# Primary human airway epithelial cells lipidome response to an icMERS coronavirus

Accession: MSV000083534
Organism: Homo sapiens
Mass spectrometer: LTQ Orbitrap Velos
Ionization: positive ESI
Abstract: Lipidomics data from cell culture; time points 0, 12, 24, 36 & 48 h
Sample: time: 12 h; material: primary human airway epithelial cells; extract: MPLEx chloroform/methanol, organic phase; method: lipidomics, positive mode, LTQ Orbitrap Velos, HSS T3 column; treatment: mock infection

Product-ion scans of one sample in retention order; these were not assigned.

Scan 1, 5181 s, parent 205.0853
peak_mz = { 188.1311,187.1412,163.9439,163.0292,148.9763,147.0568,131.1069,123.1661,105.0555,104.0535 };
height = { 217,160,338,1000,854,187,61,63,80,119 };

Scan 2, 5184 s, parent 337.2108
peak_mz = { 320.3369,319.2697,301.3642,295.3264,291.2932,279.2772,278.1938,277.1700,252.9799,179.1402 };
height = { 312,1000,122,88,128,171,69,304,173,82 };

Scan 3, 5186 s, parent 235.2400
peak_mz = { 218.1157,217.2264,193.0294,178.1569,175.1314,153.1699,138.0830,136.1029,132.0919,118.0977 };
height = { 37,49,118,202,24,27,138,39,71,1000 };

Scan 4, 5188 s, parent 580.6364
peak_mz = { 563.6919,562.6349,523.2893,522.3106,521.3027,520.3412,495.5240,302.1294,301.1945,296.3439 };
height = { 733,1000,66,70,140,90,101,110,67,165 };

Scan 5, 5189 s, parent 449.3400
peak_mz = { 374.2580,315.3614,293.7772,240.0397,240.0178,179.0266,149.0254,123.1156,109.1012,95.0858 };
height = { 654,674,602,629,628,720,621,767,1000,709 };

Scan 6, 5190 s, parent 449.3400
peak_mz = { 433.2224,432.1534,431.3335,417.4681,391.2160,389.2661,364.3448,291.2301,290.1518,141.1727 };
height = { 264,469,1000,110,108,344,250,257,159,165 };

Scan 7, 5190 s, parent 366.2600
peak_mz = { 348.2226,319.8204,284.2960,268.8848,268.2997,203.8997,154.1199,107.9674,95.9255,94.9211 };
height = { 382,277,307,234,562,226,1000,292,235,224 };

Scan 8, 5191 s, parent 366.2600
peak_mz = { 349.2866,348.2745,331.3221,324.2488,313.1916,309.1493,308.1140,306.1874,281.1710,154.1152 };
height = { 445,1000,142,298,199,214,314,582,175,433 };

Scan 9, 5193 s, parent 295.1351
peak_mz = { 278.2417,277.2100,239.1589,238.2367,237.2474,235.1914,220.2413,196.1538,181.1804,178.1330 };
height = { 510,442,95,1000,189,210,91,279,257,144 };

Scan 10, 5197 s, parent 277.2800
peak_mz = { 260.2462,259.1253,221.1572,220.2242,219.1028,217.1595,180.2163,146.8204,146.1347,132.1068 };
height = { 27,114,37,43,51,45,32,28,1000,438 };

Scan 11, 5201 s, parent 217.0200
peak_mz = { 200.0992,199.2404,198.2049,176.0078,175.0194,173.0822,159.1270,158.0717,157.1061,156.1869 };
height = { 126,462,106,250,82,197,90,286,1000,125 };

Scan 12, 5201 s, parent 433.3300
peak_mz = { 398.3039,322.9086,210.9497,208.9525,149.0219,134.1117,133.0860,123.0420,98.9840 };
height = { 27,44,306,192,73,27,41,28,1000 };

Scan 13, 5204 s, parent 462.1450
peak_mz = { 453.4240,446.1719,445.1410,444.4624,443.3943,418.0337,404.1798,376.9006,289.2246,177.9774 };
height = { 26,25,1000,146,53,30,28,41,25,33 };

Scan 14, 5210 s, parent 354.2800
peak_mz = { 337.2293,336.4070,296.1164,294.2565,175.0508,118.1037,103.0329 };
height = { 321,65,10,27,644,496,1000 };

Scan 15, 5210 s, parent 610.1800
peak_mz = { 418.9940,415.0349,400.9835,355.0690,299.0608,285.0088,281.0503,239.0943,221.0838,149.0445 };
height = { 89,97,80,1000,208,291,115,148,257,163 };

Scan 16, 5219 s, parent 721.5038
peak_mz = { 704.5850,703.7013,702.8528,678.0256,663.3464,661.5179,637.1338,636.3099,605.5165,595.5002 };
height = { 623,880,536,326,506,679,548,391,380,1000 };

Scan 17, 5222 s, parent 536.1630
peak_mz = { 476.8693,417.8561,415.0355,359.0278,344.9760,299.0611,281.0505,221.0839,167.0551,149.0446 };
height = { 191,181,451,166,218,1000,552,109,193,492 };

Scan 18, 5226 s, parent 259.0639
peak_mz = { 242.2009,241.2761,229.1032,217.2108,202.1509,200.1955,199.1605,198.1453,185.0963,162.1656 };
height = { 320,781,207,567,493,308,577,320,296,1000 };

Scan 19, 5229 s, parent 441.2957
peak_mz = { 432.7059,424.4631,423.2820,399.3381,382.2815,381.3384,357.1068,355.9998,315.1609,185.1015 };
height = { 219,413,1000,248,203,482,560,202,366,199 };

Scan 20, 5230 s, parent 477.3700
peak_mz = { 461.3975,460.5072,420.4332,419.3889,417.4181,414.4206,403.2513,393.1569,392.1501,355.7817 };
height = { 163,1000,157,189,327,131,149,224,241,143 };

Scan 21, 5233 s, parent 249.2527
peak_mz = { 232.1687,192.1377,132.1379,118.1223 };
height = { 22,43,1000,386 };

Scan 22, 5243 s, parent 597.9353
peak_mz = { 581.5882,580.4481,579.4860,540.2365,539.3201,538.1771,537.3638,513.0521,437.2869,327.2630 };
height = { 1000,669,812,146,368,428,255,605,171,138 };

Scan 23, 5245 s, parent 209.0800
peak_mz = { 192.0681,190.9820,182.2124,167.9416,166.9905,152.0903,151.1505,148.9639,139.1090,137.1151 };
height = { 84,1000,33,39,541,159,55,822,24,21 };

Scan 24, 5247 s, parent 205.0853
peak_mz = { 203.1048,188.1641,177.1744,163.9613,163.0464,161.9409,149.0792,147.1199,105.1437,81.0908 };
height = { 62,229,103,297,1000,73,688,219,83,64 };

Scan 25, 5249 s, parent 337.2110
peak_mz = { 320.2487,319.2635,301.2060,295.1584,279.0928,278.0712,277.1149,254.8940,253.0389,179.9481 };
height = { 270,1000,155,122,198,126,590,105,118,74 };

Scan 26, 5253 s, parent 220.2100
peak_mz = { 203.0923,202.1134,192.1256,164.1695,162.1310,161.1239,160.0072,146.1436,139.1465,135.0883 };
height = { 1000,681,394,659,395,822,904,228,312,169 };

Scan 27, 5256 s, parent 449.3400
peak_mz = { 433.1718,432.2106,431.2990,391.1974,389.2755,364.2584,309.2219,291.2379,290.1229,141.0467 };
height = { 437,287,1000,211,294,190,221,291,300,335 };

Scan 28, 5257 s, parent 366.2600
peak_mz = { 349.3959,348.2326,321.2199,307.2066,306.1578,294.1646,291.1374,282.0266,281.0986,154.0988 };
height = { 186,1000,156,295,344,226,194,148,257,383 };

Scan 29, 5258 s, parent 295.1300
peak_mz = { 278.2540,277.2045,253.1916,238.2139,236.9932,235.1875,196.1992,195.2420,178.2043,140.1592 };
height = { 478,590,96,1000,127,133,221,90,74,75 };

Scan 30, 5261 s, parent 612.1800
peak_mz = { 357.0661,356.0693,355.0689,299.0609,287.0058,285.0087,239.0942,223.0802,221.0835,149.0444 };
height = { 1000,378,620,180,185,268,182,147,283,242 };

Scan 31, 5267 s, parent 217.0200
peak_mz = { 200.1189,199.1482,198.1743,175.9878,174.9996,173.1988,157.9694,156.9506,129.0989,115.0592 };
height = { 123,461,103,184,86,245,506,1000,84,93 };

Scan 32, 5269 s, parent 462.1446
peak_mz = { 453.2661,446.1453,445.1681,444.5295,443.7479,404.4311,402.3091,377.2606,363.3192,304.2107 };
height = { 32,21,1000,134,74,32,58,104,19,33 };

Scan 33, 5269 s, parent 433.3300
peak_mz = { 374.8405,270.9902,212.9436,210.9494,208.9528,186.9931,154.1188,149.0227,109.1005,98.9839 };
height = { 32,32,35,254,178,45,43,98,37,1000 };

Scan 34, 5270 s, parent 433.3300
peak_mz = { 416.3386,415.2555,375.1836,322.9057,320.9272,293.2200,289.1508,275.0978,141.1592,127.0387 };
height = { 560,686,339,688,988,379,891,1000,314,552 };

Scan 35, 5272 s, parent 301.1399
peak_mz = { 284.1951,283.2751,272.1174,258.2318,245.1547,244.1934,241.2579,227.2287,213.1333,171.1027 };
height = { 169,1000,130,125,576,176,333,122,85,149 };

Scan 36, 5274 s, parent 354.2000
peak_mz = { 337.2410,336.3846,312.3132,294.2640,175.0638,118.0864,103.0528,101.1125 };
height = { 320,92,12,23,651,536,1000,14 };

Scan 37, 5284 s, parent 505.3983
peak_mz = { 497.0143,488.3256,487.4436,446.8762,445.3775,421.1476,420.1984,417.2186,343.1637,283.1339 };
height = { 447,232,1000,240,292,128,237,149,114,143 };

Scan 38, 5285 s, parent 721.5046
peak_mz = { 703.6698,702.8641,691.0824,663.7375,662.8342,661.5140,637.1079,636.2816,616.9078,595.4694 };
height = { 599,484,270,515,439,423,265,854,321,1000 };

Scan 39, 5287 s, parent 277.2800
peak_mz = { 260.2230,259.1609,249.1855,231.1516,219.1749,217.1795,193.0648,146.1268,132.1315,108.0331 };
height = { 22,111,56,22,36,44,27,1000,355,14 };

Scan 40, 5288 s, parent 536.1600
peak_mz = { 503.1059,476.8684,417.8557,415.0350,359.0273,344.9755,299.0607,281.0502,167.0549,149.0444 };
height = { 112,319,124,566,152,107,1000,550,141,376 };

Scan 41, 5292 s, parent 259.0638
peak_mz = { 242.2241,241.2167,240.1948,231.2064,229.1494,217.0350,202.1476,200.1840,185.1687,162.2090 };
height = { 161,678,421,144,471,429,422,289,679,1000 };

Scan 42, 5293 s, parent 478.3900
peak_mz = { 419.8509,418.8532,360.8379,359.8459,322.9140,304.9027,281.9119,263.9008,179.0347,167.9929 };
height = { 1000,134,575,36,344,228,87,152,44,69 };

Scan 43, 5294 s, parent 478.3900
peak_mz = { 470.0767,461.3636,460.4235,443.3504,436.5196,421.2733,419.9024,418.7062,394.0594,393.2523 };
height = { 243,1000,885,254,254,418,324,291,297,756 };

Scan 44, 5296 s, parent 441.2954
peak_mz = { 432.9766,424.4506,423.4406,383.3736,381.3073,357.2639,356.1165,315.2577,283.2801,269.2652 };
height = { 188,383,1000,151,524,385,166,260,171,196 };

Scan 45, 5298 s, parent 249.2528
peak_mz = { 232.1689,192.1377,132.1380,118.1224 };
height = { 13,38,1000,354 };

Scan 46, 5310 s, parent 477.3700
peak_mz = { 461.3604,460.3448,459.4053,435.3358,432.4510,419.3541,417.2548,403.2719,392.1475,371.1397 };
height = { 156,926,1000,155,196,299,479,193,238,187 };

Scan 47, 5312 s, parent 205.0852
peak_mz = { 188.1466,187.1761,177.1825,164.0623,163.0993,161.1547,149.0172,148.1261,146.9168,104.1240 };
height = { 157,225,119,292,859,97,1000,103,110,148 };

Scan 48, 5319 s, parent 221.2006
peak_mz = { 204.1476,203.1622,179.1122,178.1249,164.0738,160.9632,138.0431,136.1452,124.0824,118.1472 };
height = { 93,226,125,413,877,156,1000,187,253,261 };

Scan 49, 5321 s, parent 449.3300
peak_mz = { 433.1516,432.4021,431.4318,421.1019,413.3909,391.3461,389.2663,364.1870,291.1964,290.1477 };
height = { 324,407,1000,230,275,327,577,228,314,383 };

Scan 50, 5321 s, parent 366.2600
peak_mz = { 281.1143,268.2992,200.1984,190.8802,155.0116,154.1200,109.9689,106.9101 };
height = { 551,346,346,245,253,1000,217,316 };

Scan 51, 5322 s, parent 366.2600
peak_mz = { 349.3758,348.3788,331.2293,322.2908,320.3056,309.1371,308.1205,307.1773,306.3424,225.1450 };
height = { 535,1000,175,186,253,231,227,166,398,194 };

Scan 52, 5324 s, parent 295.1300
peak_mz = { 253.2174,249.2761,239.0999,238.2174,235.2669,196.1750,195.2519,181.2177,180.1028,138.0622 };
height = { 133,65,114,1000,134,279,72,138,241,93 };

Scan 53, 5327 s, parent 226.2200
peak_mz = { 209.1724,208.1511,207.1687,182.1624,169.1652,168.1637,167.1433,166.1201,153.1664,140.0795 };
height = { 295,1000,95,71,76,105,488,378,100,110 };

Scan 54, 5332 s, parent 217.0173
peak_mz = { 200.0891,199.1734,198.2305,176.0301,175.1889,173.1789,158.0727,157.1117,155.1525,129.1586 };
height = { 96,447,149,367,102,203,344,1000,252,81 };

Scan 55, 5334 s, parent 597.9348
peak_mz = { 581.5615,580.5345,579.5977,563.6757,554.3524,539.6151,538.5226,537.7376,513.0286,453.4394 };
height = { 1000,942,423,293,219,450,351,369,780,206 };

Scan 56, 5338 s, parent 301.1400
peak_mz = { 284.1328,283.2011,282.3299,259.2026,255.2418,245.1669,243.1960,242.1111,241.1862,240.3020 };
height = { 545,1000,239,223,314,450,373,423,357,473 };

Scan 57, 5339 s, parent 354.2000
peak_mz = { 337.2815,318.3692,294.2982,175.9030,175.1114,118.1165,103.0957,101.0710 };
height = { 307,11,17,27,598,492,1000,12 };

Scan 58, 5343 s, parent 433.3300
peak_mz = { 324.7044,322.9160,320.9174,238.9981,212.9491,210.9496,208.9523,154.1198,149.0225,98.9840 };
height = { 44,65,49,54,42,354,241,79,70,1000 };

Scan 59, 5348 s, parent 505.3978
peak_mz = { 497.2331,488.3888,487.4084,477.4868,469.4190,447.2076,445.2737,421.1242,420.1277,283.1641 };
height = { 264,127,1000,137,128,303,383,130,175,188 };

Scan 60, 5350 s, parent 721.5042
peak_mz = { 704.7792,703.9358,702.8577,686.1366,663.5580,661.6702,658.4431,636.2762,595.3663,184.1227 };
height = { 524,639,689,440,254,346,309,577,1000,302 };

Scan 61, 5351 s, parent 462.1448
peak_mz = { 446.0511,445.1807,444.3756,443.4320,427.3408,404.2253,401.7245,399.3396,376.9844,178.0975 };
height = { 25,1000,177,66,25,58,44,35,53,33 };

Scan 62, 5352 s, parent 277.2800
peak_mz = { 260.1542,259.2063,249.2642,235.1863,217.1549,203.1861,180.1736,146.8777,146.1616,132.1628 };
height = { 42,106,48,30,57,34,40,21,1000,348 };

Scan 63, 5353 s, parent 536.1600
peak_mz = { 503.1060,476.8690,417.8559,415.0355,359.0276,344.9757,299.0609,281.0504,167.0551,149.0445 };
height = { 126,447,176,546,167,124,1000,537,153,392 };

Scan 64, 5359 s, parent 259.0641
peak_mz = { 241.1218,240.2042,229.1914,217.0537,202.1744,200.1446,199.1672,198.2380,185.1370,162.0972 };
height = { 1000,260,239,510,361,341,675,332,698,665 };

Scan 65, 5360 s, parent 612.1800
peak_mz = { 357.0661,356.0690,355.0685,301.0571,299.0609,287.0054,285.0087,239.0940,221.0833,149.0444 };
height = { 1000,351,589,149,195,211,229,175,278,243 };

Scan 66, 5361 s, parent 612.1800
peak_mz = { 595.5203,594.6188,593.8780,579.1221,527.1936,357.0833,356.0891,355.0889,283.1953,221.0836 };
height = { 166,61,80,127,103,1000,415,633,41,44 };

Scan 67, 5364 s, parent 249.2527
peak_mz = { 232.1685,192.1377,132.1380,118.1224 };
height = { 17,37,1000,379 };

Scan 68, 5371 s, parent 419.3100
peak_mz = { 378.8506,365.3506,360.8376,359.8288,270.2344,266.8141,167.0063,149.0229,140.1046,106.8845 };
height = { 34,22,1000,26,21,21,20,516,31,21 };

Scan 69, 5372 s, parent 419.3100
peak_mz = { 402.4796,401.4376,361.0198,359.1391,293.1523,275.8210,275.0855,149.1047,127.1151,71.0868 };
height = { 39,132,48,36,286,53,1000,99,554,56 };

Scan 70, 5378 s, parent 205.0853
peak_mz = { 188.1401,187.1230,164.0223,163.1007,149.0161,147.0977,135.0986,121.0986,104.0997,98.0795 };
height = { 150,449,142,1000,835,266,133,107,166,88 };

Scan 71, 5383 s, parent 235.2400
peak_mz = { 218.2184,217.1196,193.0184,178.1437,175.2170,138.1241,136.1174,132.1046,118.1091,98.1254 };
height = { 16,28,119,206,36,158,26,57,1000,14 };

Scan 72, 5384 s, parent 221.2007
peak_mz = { 204.1833,180.2085,179.1366,164.1778,163.0937,161.1411,151.0970,139.1508,138.1233,124.1105 };
height = { 107,76,88,813,92,178,49,71,1000,447 };

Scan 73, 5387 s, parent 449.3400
peak_mz = { 433.2313,432.4785,431.2885,391.2642,389.1094,365.1826,364.1237,291.2523,289.1820,141.1318 };
height = { 194,259,1000,234,438,229,220,242,155,152 };

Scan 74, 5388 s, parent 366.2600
peak_mz = { 283.2415,277.0695,272.0244,268.2984,261.2810,165.8980,154.1198,151.9188,117.8609,93.9846 };
height = { 334,305,336,456,306,298,1000,321,288,286 };

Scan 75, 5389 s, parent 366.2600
peak_mz = { 349.3463,348.3489,330.3435,324.9427,309.0901,308.1561,306.1195,292.2293,282.0241,281.2749 };
height = { 394,1000,151,112,152,163,346,156,129,204 };

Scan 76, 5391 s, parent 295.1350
peak_mz = { 278.3407,277.2011,253.2282,238.2225,237.1991,235.2059,220.2036,196.2359,181.2091,180.1906 };
height = { 445,590,92,1000,68,105,83,306,134,151 };

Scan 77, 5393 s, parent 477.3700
peak_mz = { 468.8633,461.4590,460.3249,459.4534,420.3696,419.3030,417.2166,403.2345,393.1990,392.2861 };
height = { 116,131,761,1000,127,160,249,132,119,164 };

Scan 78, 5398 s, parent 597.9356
peak_mz = { 581.4462,580.5294,579.6429,551.6137,540.4169,538.8049,537.7656,513.1552,452.3458,353.3633 };
height = { 804,1000,421,119,189,320,439,428,121,140 };

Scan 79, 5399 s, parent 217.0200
peak_mz = { 200.1625,199.1962,198.1875,176.0929,174.1316,173.1829,159.1366,158.0576,157.1216,155.0809 };
height = { 92,384,126,183,65,140,58,365,1000,118 };

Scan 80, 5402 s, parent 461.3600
peak_mz = { 444.2655,443.3289,403.2684,401.1865,377.1785,307.1055,303.1039,289.2425,155.1431,141.0862 };
height = { 546,1000,386,171,170,306,670,592,304,474 };
